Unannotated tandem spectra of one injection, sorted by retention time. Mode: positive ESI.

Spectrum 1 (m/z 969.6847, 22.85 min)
strong (>30%): 969.6839
weak (<5%): 90.9766 967.6297

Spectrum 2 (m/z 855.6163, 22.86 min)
strong (>30%): 855.6165

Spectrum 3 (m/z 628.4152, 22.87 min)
strong (>30%): 628.4158
weak (<5%): 227.1998 307.2644

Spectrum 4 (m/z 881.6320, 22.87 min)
strong (>30%): 881.6325
weak (<5%): 226.9524

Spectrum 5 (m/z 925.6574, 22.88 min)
strong (>30%): 925.6589
weak (<5%): 90.9767

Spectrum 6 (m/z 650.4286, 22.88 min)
strong (>30%): 650.4292
weak (<5%): 227.2002 307.2634

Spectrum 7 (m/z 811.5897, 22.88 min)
strong (>30%): 811.5913
medium (5-30%): 226.9514 265.9628
weak (<5%): 90.9772 677.4534 809.5293 810.0331

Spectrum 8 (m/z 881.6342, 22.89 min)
strong (>30%): 881.6335
weak (<5%): 226.9522

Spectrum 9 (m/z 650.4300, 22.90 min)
strong (>30%): 650.4285
weak (<5%): 227.2008 307.2632

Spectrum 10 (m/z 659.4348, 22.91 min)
strong (>30%): 659.4340
medium (5-30%): 628.4142 628.9177
weak (<5%): 199.1681

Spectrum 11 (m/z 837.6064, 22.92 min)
strong (>30%): 837.6056
weak (<5%): 90.9768 158.9634 226.9512 362.9268 430.9133 835.5771

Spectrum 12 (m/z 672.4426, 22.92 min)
strong (>30%): 672.4428
weak (<5%): 90.9766 129.9872 226.9518 227.2014 265.9633

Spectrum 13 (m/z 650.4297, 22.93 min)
strong (>30%): 650.4298
weak (<5%): 227.2010 648.4321

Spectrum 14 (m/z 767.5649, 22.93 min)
strong (>30%): 765.5062 766.0079 767.5647
medium (5-30%): 90.9768 226.9521 362.9261 632.4219 699.4659
weak (<5%): 734.4824

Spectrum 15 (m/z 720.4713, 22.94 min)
strong (>30%): 720.4719
weak (<5%): 654.4360 654.9340

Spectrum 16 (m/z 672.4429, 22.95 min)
strong (>30%): 672.4432
weak (<5%): 226.9525 227.2006 265.9631 307.2647

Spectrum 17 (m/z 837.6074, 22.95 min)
strong (>30%): 837.6073
weak (<5%): 90.9771 226.9525 362.9273 430.9153

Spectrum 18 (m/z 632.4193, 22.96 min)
strong (>30%): 632.4189
medium (5-30%): 226.9520
weak (<5%): 90.9766 629.9247 630.4249

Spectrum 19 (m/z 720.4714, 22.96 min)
strong (>30%): 720.4716
weak (<5%): 654.4336

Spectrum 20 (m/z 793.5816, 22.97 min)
strong (>30%): 793.5812

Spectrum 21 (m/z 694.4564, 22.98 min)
strong (>30%): 694.4557
weak (<5%): 227.1999 307.2655

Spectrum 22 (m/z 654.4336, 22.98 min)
strong (>30%): 654.4323
weak (<5%): 651.9369 652.4296 652.9260

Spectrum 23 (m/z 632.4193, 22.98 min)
strong (>30%): 632.4190
medium (5-30%): 226.9515 629.9260
weak (<5%): 90.9770 630.4261

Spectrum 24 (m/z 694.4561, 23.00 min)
strong (>30%): 694.4562
weak (<5%): 227.2013

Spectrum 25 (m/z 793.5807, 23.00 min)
strong (>30%): 793.5804

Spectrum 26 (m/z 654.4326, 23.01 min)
strong (>30%): 654.4323
weak (<5%): 651.9395 652.4360 652.9297

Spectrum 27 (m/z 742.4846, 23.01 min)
strong (>30%): 742.4838
weak (<5%): 226.9522 265.9628 676.4410 676.9482

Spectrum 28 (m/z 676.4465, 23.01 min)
strong (>30%): 676.4448
weak (<5%): 265.9620

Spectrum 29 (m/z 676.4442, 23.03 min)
strong (>30%): 676.4447
weak (<5%): 90.9775 226.9527 265.9629 673.9471 674.4501

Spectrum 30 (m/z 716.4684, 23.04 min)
strong (>30%): 716.4691
weak (<5%): 698.4587 714.4681

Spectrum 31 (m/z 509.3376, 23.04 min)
strong (>30%): 509.3380
medium (5-30%): 507.3300
weak (<5%): 129.9869 265.9628

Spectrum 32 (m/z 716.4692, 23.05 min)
strong (>30%): 716.4690
weak (<5%): 227.2006 714.4701

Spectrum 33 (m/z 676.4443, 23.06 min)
strong (>30%): 676.4453
medium (5-30%): 673.9517
weak (<5%): 90.9768 226.9523 265.9622 674.4514

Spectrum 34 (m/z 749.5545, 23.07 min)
strong (>30%): 716.4683 716.9713 749.5545
medium (5-30%): 226.9506 717.4714 747.6119

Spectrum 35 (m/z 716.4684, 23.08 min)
strong (>30%): 716.4683
weak (<5%): 226.9513 227.2011 714.4711

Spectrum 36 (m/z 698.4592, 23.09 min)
strong (>30%): 698.4577
weak (<5%): 695.9643

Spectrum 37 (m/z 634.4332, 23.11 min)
strong (>30%): 226.9520 634.4328
medium (5-30%): 90.9771 362.9271 632.4202
weak (<5%): 158.9635 294.9401 632.9225

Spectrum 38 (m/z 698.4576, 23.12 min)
strong (>30%): 698.4577
medium (5-30%): 631.4294
weak (<5%): 219.0600 695.9664 696.4609

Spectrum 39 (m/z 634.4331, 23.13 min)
strong (>30%): 226.9521 634.4324
medium (5-30%): 90.9764 362.9266
weak (<5%): 158.9640 294.9403 632.4216 632.9205

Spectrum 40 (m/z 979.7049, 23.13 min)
strong (>30%): 979.7039
weak (<5%): 226.9517

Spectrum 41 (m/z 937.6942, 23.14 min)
strong (>30%): 935.6792 937.6936
weak (<5%): 90.9758 226.9508

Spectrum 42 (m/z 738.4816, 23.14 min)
strong (>30%): 738.4819
medium (5-30%): 90.9764 226.9526 265.9623
weak (<5%): 634.9352

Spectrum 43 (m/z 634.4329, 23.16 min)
strong (>30%): 634.4329
medium (5-30%): 90.9769 226.9517 362.9275
weak (<5%): 158.9644 294.9402 632.4161

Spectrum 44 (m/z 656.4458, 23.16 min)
strong (>30%): 656.4461
weak (<5%): 654.4321 654.9308

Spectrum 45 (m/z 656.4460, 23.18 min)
strong (>30%): 656.4459
weak (<5%): 654.4303 654.9354

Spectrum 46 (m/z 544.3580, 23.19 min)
strong (>30%): 544.3586

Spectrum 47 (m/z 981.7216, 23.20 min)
strong (>30%): 979.7054 981.7199
weak (<5%): 226.9522

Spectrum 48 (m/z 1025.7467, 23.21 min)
strong (>30%): 1023.7322 1025.7467

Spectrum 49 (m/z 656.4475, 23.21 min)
strong (>30%): 656.4464
weak (<5%): 589.9017 590.4084

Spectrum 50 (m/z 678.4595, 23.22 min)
strong (>30%): 678.4599
medium (5-30%): 611.4119
weak (<5%): 611.9131 612.4167 676.4464

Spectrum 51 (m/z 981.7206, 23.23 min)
strong (>30%): 979.7045 981.7195

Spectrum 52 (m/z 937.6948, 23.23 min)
strong (>30%): 935.6790 937.6935
weak (<5%): 226.9509

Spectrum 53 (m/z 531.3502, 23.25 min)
strong (>30%): 531.3514
weak (<5%): 226.9516

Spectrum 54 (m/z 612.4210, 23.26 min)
strong (>30%): 611.4128 611.9150 612.4207

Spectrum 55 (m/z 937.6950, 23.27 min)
strong (>30%): 935.6800 937.6940
weak (<5%): 226.9538

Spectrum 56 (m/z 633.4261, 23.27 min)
strong (>30%): 633.4270
medium (5-30%): 90.9769 226.9513 362.9260
weak (<5%): 158.9640 294.9395

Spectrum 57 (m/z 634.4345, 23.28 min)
strong (>30%): 634.4335
medium (5-30%): 90.9769 226.9520
weak (<5%): 158.9635 294.9381 362.9275 430.9153

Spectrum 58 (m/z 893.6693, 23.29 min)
strong (>30%): 891.6528 893.6678
weak (<5%): 90.9769 226.9517

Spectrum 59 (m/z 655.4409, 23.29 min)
strong (>30%): 655.4399
weak (<5%): 309.2793 621.4270 653.4319

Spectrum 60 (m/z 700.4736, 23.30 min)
strong (>30%): 700.4731
medium (5-30%): 90.9769 226.9515 362.9269 633.4297 633.9279 634.4330 634.9340
weak (<5%): 294.9380 430.9142

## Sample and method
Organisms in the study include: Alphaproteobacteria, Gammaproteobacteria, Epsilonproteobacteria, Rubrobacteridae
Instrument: maXis
Extract: acetone extract of biomass
Method: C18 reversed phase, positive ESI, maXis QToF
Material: bacterial cells
Project: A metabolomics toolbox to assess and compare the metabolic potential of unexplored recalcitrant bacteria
